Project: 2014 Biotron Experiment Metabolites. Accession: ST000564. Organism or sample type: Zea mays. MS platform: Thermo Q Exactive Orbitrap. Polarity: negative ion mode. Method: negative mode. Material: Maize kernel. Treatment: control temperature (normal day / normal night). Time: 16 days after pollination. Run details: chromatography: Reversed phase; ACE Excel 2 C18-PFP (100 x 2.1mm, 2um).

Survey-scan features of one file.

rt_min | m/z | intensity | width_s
0.90 | 665.1459 | 5.3e6 | 4
0.90 | 105.0190 | 1.3e6 | 4
0.91 | 89.0239 | 3.6e6 | 3
0.91 | 455.1012 | 2.3e6 | 6
0.91 | 523.0472 | 7.9e5 | 4
0.91 | 526.1182 | 5.8e5 | 3
0.92 | 128.9596 | 7.7e5 | 3
0.92 | 323.0282 | 1.1e7 | 4
0.92 | 112.9854 | 2.3e6 | 4
0.92 | 357.1033 | 1.4e6 | 5
0.93 | 215.0328 | 4.7e6 | 3
0.93 | 217.0483 | 3.4e6 | 3
0.93 | 145.0617 | 2.2e6 | 5
0.93 | 195.0329 | 1.8e6 | 2
0.93 | 131.0462 | 8.1e5 | 4
0.93 | 259.0224 | 5.1e6 | 6
0.93 | 279.0482 | 7.2e5 | 3
0.93 | 421.0063 | 6.0e5 | 3
0.94 | 96.9692 | 4.0e6 | 6
0.94 | 601.1374 | 3.2e6 | 10
0.94 | 87.0082 | 1.9e6 | 14
0.94 | 177.0402 | 1.2e6 | 3
0.94 | 96.9597 | 1.1e6 | 3
0.94 | 277.0330 | 1.0e6 | 4
0.94 | 429.1242 | 1.0e6 | 5
0.94 | 171.0062 | 7.0e5 | 5
0.95 | 513.1220 | 6.7e5 | 9
0.95 | 781.2017 | 2.1e6 | 10
0.95 | 527.1012 | 8.2e5 | 9
0.95 | 507.0727 | 6.0e5 | 7
0.96 | 96.9597 | 1.2e6 | 4
0.96 | 115.0035 | 7.4e6 | 2
0.96 | 71.0132 | 6.6e5 | 4
0.99 | 71.0131 | 8.5e5 | 2
1.00 | 133.0142 | 2.9e8 | 14
1.00 | 475.1298 | 2.5e7 | 10
1.00 | 115.0034 | 1.4e7 | 3
1.00 | 134.0173 | 1.3e7 | 13
1.00 | 275.0217 | 3.7e6 | 5
1.00 | 274.0251 | 9.7e5 | 5
